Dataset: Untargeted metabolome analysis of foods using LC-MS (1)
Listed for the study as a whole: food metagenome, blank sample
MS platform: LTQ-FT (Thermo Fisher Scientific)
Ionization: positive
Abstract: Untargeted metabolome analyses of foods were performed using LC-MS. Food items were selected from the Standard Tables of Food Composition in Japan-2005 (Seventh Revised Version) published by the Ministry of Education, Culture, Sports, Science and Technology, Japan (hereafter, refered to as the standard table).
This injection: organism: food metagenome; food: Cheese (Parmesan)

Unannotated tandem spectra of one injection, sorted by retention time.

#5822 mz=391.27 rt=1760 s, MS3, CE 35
Ion m/z,I
129.0127,11
183.3773,6
227.1701,22
247.0341,7
256.2318,100
274.1735,25
275.1630,11
289.9441,13
292.1762,69
305.1837,8
357.3873,9
373.4364,61
374.1470,5

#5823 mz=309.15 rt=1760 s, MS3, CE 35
Ion m/z,I
129.2271,2
136.1099,3
147.0537,2
181.2110,4
196.9823,4
227.0475,13
230.7466,17
244.2610,14
246.9932,2
260.0842,3
261.8870,2
275.1542,14
286.4376,12
292.3749,9
295.1391,16
297.3900,2
300.3222,100
301.2408,2
302.4950,2

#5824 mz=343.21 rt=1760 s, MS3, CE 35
Ion m/z,I
129.9514,5
147.0071,25
169.0478,6
197.0572,28
244.2192,100
325.5432,1
326.3068,10

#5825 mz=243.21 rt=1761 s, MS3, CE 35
Ion m/z,I
83.7850,3
128.9806,100
132.0488,11
197.0890,64
225.0174,37

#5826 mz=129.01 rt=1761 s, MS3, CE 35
Ion m/z,I
83.9826,100
100.9055,9
111.0615,4

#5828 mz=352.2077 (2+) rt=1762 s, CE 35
Ion m/z,I
173.0930,15
201.0536,23
302.1145,1
343.3141,58
402.4926,2
458.4012,1
503.4077,100
504.4195,2
571.4622,6

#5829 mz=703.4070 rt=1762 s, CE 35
Ion m/z,I
458.3176,6
543.4539,3
571.4457,9
589.5617,1
614.7182,1
659.6023,1
686.4632,100
687.4759,1

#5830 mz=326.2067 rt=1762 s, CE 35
Ion m/z,I
183.0775,11
211.0787,100
213.0891,34
280.1895,1

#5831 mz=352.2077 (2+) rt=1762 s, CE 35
Ion m/z,I
173.1463,17
174.1388,2
200.9909,29
202.1109,3
343.4569,71
344.3443,2
402.5053,1
458.4295,2
503.4051,100
504.4450,27
571.4017,6
572.4604,3

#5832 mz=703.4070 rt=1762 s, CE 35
Ion m/z,I
458.3591,7
459.2531,2
543.5128,2
554.5104,1
571.4216,13
572.3996,4
588.4977,1
589.5112,3
614.5430,1
669.4891,2
686.4674,100
687.5205,36

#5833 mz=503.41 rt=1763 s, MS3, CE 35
Ion m/z,I
241.0994,2
258.1435,4
354.2727,1
371.3293,6
389.3681,2
442.4127,1
459.5273,2
468.2387,1
486.3791,100

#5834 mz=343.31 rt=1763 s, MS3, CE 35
Ion m/z,I
132.9411,3
172.9961,1
234.1458,1
286.4307,4
291.3787,5
299.7501,3
301.0364,2
317.7654,3
319.2155,1
325.9147,3
334.7408,100
336.5027,2
